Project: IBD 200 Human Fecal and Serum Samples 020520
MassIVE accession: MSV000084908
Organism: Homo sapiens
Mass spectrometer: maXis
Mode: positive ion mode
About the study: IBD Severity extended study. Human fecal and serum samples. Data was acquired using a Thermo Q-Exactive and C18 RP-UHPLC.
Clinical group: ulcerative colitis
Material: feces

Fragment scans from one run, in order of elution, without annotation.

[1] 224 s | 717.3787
715.3705 100

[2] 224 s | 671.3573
669.3341 100
244.1282 31
607.3325 21
177.1040 18

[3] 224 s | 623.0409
623.0328 100
540.0067 84
558.0154 29
477.9888 23
393.9706 18
475.9924 16
455.9838 14
415.9722 12
413.9772 11
541.0056 9
331.9528 9
457.9819 5
289.9423 4
353.9554 4

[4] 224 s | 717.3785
715.3713 100
717.3678 72
297.1304 2
548.2242 2

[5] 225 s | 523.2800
523.2735 100
136.0725 5
323.1318 5
70.0651 5
180.0995 5
200.1368 4
294.1429 4
235.1269 4
296.7037 4
376.0986 4

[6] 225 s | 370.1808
133.0845 100
89.0587 99
177.1111 51
80.0546 16
166.0878 12
146.0925 11
124.0807 9
221.1405 9
102.0668 7
331.1740 6
134.0850 5
155.0967 5
90.0611 5
173.0757 4
131.0665 4
370.1813 4
87.0440 4
58.9602 4
333.0972 4
347.1673 4

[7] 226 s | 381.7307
133.0849 100
89.0592 96
177.1116 53
144.0748 39
359.1803 38
233.0699 27
221.1371 25
359.6842 21
240.1132 20
277.0945 17
166.0869 16
134.0892 13
131.0690 12
262.1226 11
337.1660 11
178.1130 11
284.1353 10
360.1813 10
251.0833 10
122.0633 9
90.0609 9
249.1178 8
135.0999 7
196.1033 7
303.1042 7
87.0444 7
155.0967 6
175.1000 6

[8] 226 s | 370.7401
89.0590 100
133.0850 78
177.1117 30
102.0673 12
166.0853 10
124.0797 10
87.0418 7
221.1363 6
144.0737 6
80.0542 6
287.1443 5
134.0889 5
86.0943 5
73.0289 5
217.1033 4
331.1668 4
347.1727 4
117.0903 3
222.1423 3
180.1021 3
288.9869 3
131.0667 3
178.1133 3
369.1799 2

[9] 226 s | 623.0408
540.0046 100
477.9887 32
558.0174 29
475.9954 15
455.9891 13
541.0084 12
393.9675 12
413.9747 10
331.9528 9
415.9722 9
351.9589 7
289.9432 6

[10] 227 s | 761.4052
761.3951 100
278.1280 4

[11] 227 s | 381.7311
89.0587 100
133.0836 76
177.1087 49
359.1835 31
166.0879 23
277.0987 21
196.0831 20
144.0756 19
124.0792 17
218.0965 16
233.0705 15
321.1191 15
221.1296 14
111.0406 13
306.1530 13
365.1614 13
167.0214 12
251.0775 12
262.1217 12
120.0782 11
240.1115 11
145.0126 11
303.1469 10
174.0737 10
254.1593 10
350.1696 10
90.0593 9
347.1788 9
372.6585 9

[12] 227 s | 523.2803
520.2563 100
520.7648 91
270.1820 57
521.2535 52
133.0870 45
199.0979 45
211.0566 36
403.2007 31
305.1614 31
349.2625 30
179.8013 28
217.0112 28
393.2116 28
105.0554 27
142.0517 27

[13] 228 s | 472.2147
317.1131 100
299.1034 80
318.1154 29
300.1044 18
251.0854 9
138.0916 8
281.0913 8
335.1252 7
124.0750 5
110.0732 5
180.1021 5
182.0803 5
133.0838 4
86.0963 4
170.0943 4
175.0342 4
207.0975 4
314.1011 4

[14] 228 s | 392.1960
89.0583 100
133.0855 81
177.1109 42
124.0794 15
144.0764 14
102.0669 14
87.0440 7
221.1379 7
166.0885 6
236.0464 6
111.0708 5
131.0700 5
134.0879 5
180.1057 5
151.0313 4

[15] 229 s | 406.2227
403.7101 100
89.0589 87
403.2075 82
133.0843 67
404.2098 39
144.0753 33
177.1108 30
87.0426 21
277.0935 17
221.1397 16
166.0880 15
120.0465 12
188.1028 11
381.1973 10
189.0450 10
240.1082 9

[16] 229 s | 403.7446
133.0849 100
89.0588 98
144.0768 43
177.1098 37
166.0883 34
381.1951 28
188.1021 27
221.1370 26
381.7021 26
240.1124 22
251.0829 17
284.1375 15
233.0707 14
277.0983 12
218.0977 12
134.0915 11
315.1471 10
321.1312 10
174.0744 9
328.1613 9
87.0431 9
391.1926 8
379.0077 8
265.1655 8
283.1762 8
180.1008 8
287.1573 8
306.1617 8
359.1801 8
347.1699 7
374.2007 7
227.1033 7

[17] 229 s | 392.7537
133.0848 100
89.0591 93
177.1107 42
144.0761 18
391.1871 14
87.0442 13
102.0666 13
124.0800 13
271.1194 10
166.0885 10
134.0888 7
188.1013 5
146.0924 5
180.0986 5
265.1557 5
73.0265 5
80.0544 5
261.1317 5
90.0633 4
122.0607 4
131.0676 4
227.1203 3
221.1345 3
265.1064 3
168.1064 3

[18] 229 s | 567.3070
89.0607 100
393.2075 91
166.0839 89
349.1804 89
564.2756 82
551.1980 79

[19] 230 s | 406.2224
89.0588 100
133.0853 92
403.2081 86
403.7090 77
177.1126 48
144.0761 39
404.2129 27
321.1186 17
404.7065 16
277.1010 14
166.0867 13
120.0834 12
262.1134 11
124.0796 11
110.0683 11
260.1374 11
86.0955 10
404.3617 10
381.6885 10
391.4616 9

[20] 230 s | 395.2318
133.0847 100
89.0592 67
177.1111 61
144.0770 19
180.1017 19
221.1378 15
393.2000 14
145.0781 10
283.1678 8
271.1147 7
303.1663 7
166.0848 7
393.1414 6
188.1015 6
217.1069 6
173.1304 5
305.1600 5
272.1264 5
251.1250 5
181.1033 5

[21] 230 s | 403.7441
133.0845 100
89.0585 43
166.0879 36
144.0761 36
102.0671 34
177.1117 30
221.1302 22
189.0416 19
80.0531 14
381.1985 14
262.1221 12
239.1479 11
348.0935 10

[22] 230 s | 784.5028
133.0845 100
177.1120 28
134.0867 20
784.4988 18
89.0570 16
219.1230 14
178.1149 11
767.4659 11
485.2892 10
769.4684 10

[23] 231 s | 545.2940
542.2707 100
133.0835 92
180.1021 85
543.2775 61
177.1107 52
542.7771 48
111.0436 31
263.1431 27
304.1729 27
457.2393 26
217.1083 25
349.1858 24
147.1168 24
543.1903 23
284.1152 23
404.1815 22

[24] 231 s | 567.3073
339.1658 100
564.2878 66
565.2979 38
452.2436 33
239.1457 31
89.0593 26
564.7921 24
530.0831 23
231.1729 21
129.0530 18
287.1450 18
133.0800 18
268.0656 16
289.1584 16
424.2469 15
375.1944 15
303.1752 15
327.1957 15

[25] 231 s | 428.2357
425.7216 100
425.2214 99
177.1117 72
89.0596 66
133.0844 64
144.0758 47
426.2220 41
166.0875 29
180.0998 20
221.1369 18
409.1813 15
303.1694 13
426.7278 11
347.1664 11
403.2111 11

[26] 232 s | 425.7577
180.1009 100
133.0850 56
89.0589 52
144.0754 32
303.1686 26
221.1369 22
124.0772 18
177.1155 15
375.1988 10
403.2056 10
122.0637 8
166.0861 8
265.1602 8
182.1104 7
196.0876 7
419.2233 6
304.1687 5
403.7237 5
181.1020 5
233.0694 5

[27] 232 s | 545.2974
89.0594 100
133.0850 89
177.1115 51
542.2744 30
303.1666 28
283.1669 27
155.0717 26
243.1243 26
87.0433 23
287.1447 21
124.0745 18
151.0909 17
301.1552 16
375.2007 16
153.0540 14
157.0827 14
436.2095 14
106.0484 14
125.0592 14
329.1496 14
332.1984 13
507.1795 13
263.1372 13
526.1688 13
288.1505 13
542.7866 12

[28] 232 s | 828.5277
89.0595 100
133.0847 84
828.5258 50
177.1080 47
811.4890 39
221.1414 26
612.7966 17
266.1626 17
265.1687 16
696.2886 16

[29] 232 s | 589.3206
133.0856 100
87.0434 58
586.8108 46
586.0521 42
201.1174 42
587.2990 41
558.0117 39
586.3251 39
578.3282 32
131.0701 29
180.1026 24
374.0671 24
175.0936 23
339.2190 23
287.1468 22
587.7496 22
155.0724 22
564.7913 22

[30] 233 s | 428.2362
133.0845 100
89.0591 92
177.1078 54
425.2197 50
144.0755 42
425.7212 38
394.1752 31
180.1017 24
403.2070 23
403.7174 21
426.2131 21
209.0769 20
157.1312 19
128.0687 19
277.0931 18
166.0869 15
110.0578 14
181.1086 13
255.1248 12

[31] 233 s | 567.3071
567.2993 100
564.2894 16
89.0580 9
133.0855 8
177.1098 7
564.7950 7
339.1663 4
565.2936 4
304.1662 4
437.2364 3
243.1181 3
305.1565 3
134.0906 3
303.1700 2
195.1197 2
221.1403 2
287.1447 2
95.0491 2
358.1848 2
120.0823 2
261.1251 2
393.2035 2
155.0703 2

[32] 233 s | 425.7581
180.0999 100
303.1684 63
133.0845 62
89.0598 58
394.1765 46
177.1121 42
144.0753 33
166.0900 28
188.1023 22
208.0953 17
84.0804 16
124.0756 16
167.1147 15
181.1050 14
211.1173 13
355.3561 13
302.1385 13

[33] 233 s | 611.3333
611.3260 100
89.0594 9
608.3134 7
133.0845 7
608.8078 4
177.1140 4
221.1359 3
609.3190 3
123.0371 2
113.0643 2
279.1032 2
363.1012 2
535.2568 2
419.2242 2

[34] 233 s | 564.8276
133.0858 100
89.0584 90
177.1123 39
243.1252 31
87.0424 26
287.1496 25
283.1728 24
393.2004 23
305.1555 22
195.1232 21
375.2032 20
349.1892 20
175.0980 19
562.1342 19
131.0705 18
265.1200 16
241.0613 15
459.4235 15

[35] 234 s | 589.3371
133.0855 100
586.3018 82
89.0588 54
586.8008 42
195.1232 31
229.1526 29
287.1446 26
263.1447 24
217.1064 23
87.0426 20
468.1215 20
587.3187 20
342.2306 19
393.2201 17
542.2741 16
279.1400 16
459.2712 16
303.1746 15
243.1215 15
481.2607 14
545.2672 14

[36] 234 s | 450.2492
450.2427 100
447.2342 8
447.7359 5
89.0614 4
133.0852 3
448.2267 3
144.0753 3
166.0895 1
309.0585 1
279.1682 1
331.1681 1
137.0583 1
197.1331 1
308.1121 1
177.1129 1
425.7318 1

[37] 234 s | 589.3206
586.3040 100
586.8048 58
133.0821 40
587.3004 37
89.0583 24
578.3144 17
261.1256 16
305.1563 15
393.2064 13
243.1233 13
349.1823 11
173.0809 11
217.1018 11
327.1950 10
177.1115 10
87.0450 9
558.0075 8
303.1637 8
287.1474 8
371.1777 8
272.1651 8
201.1121 8
474.0424 8
586.2139 7
481.2669 7
573.2618 7
587.1945 7

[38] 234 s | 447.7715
89.0592 100
133.0837 59
166.0870 39
144.0769 31
180.0989 26
188.1070 26
177.1109 24
67.0152 20
125.0585 16
210.1161 14
445.2205 13
439.2611 12
250.1019 12

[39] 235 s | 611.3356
133.0840 100
608.3130 60
89.0591 58
177.1136 45
609.3173 37
608.8132 36
303.1660 29
199.0969 26
331.1714 24
239.1487 22
502.2990 19
229.1540 18
155.0698 18
305.1730 17
310.1990 16
419.2296 16
529.3040 15

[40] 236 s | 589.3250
133.0844 100
89.0600 72
586.2986 66
177.1111 34
586.8146 27
287.1503 21
217.1092 15
239.1473 14
303.1658 14
113.0605 12
137.0602 12
587.2963 12
109.0630 12
155.0660 11
332.1786 11
419.2249 10
292.0955 10
87.0424 10
178.1127 10
195.1243 9
261.1308 9
445.1830 9
153.0548 9
463.2597 9
228.1262 9
422.1611 8
559.2828 8
331.1797 8
481.2577 8
437.2363 8
99.0435 8
375.2075 8
243.1216 7
129.0758 7
80.9467 7
229.1552 7
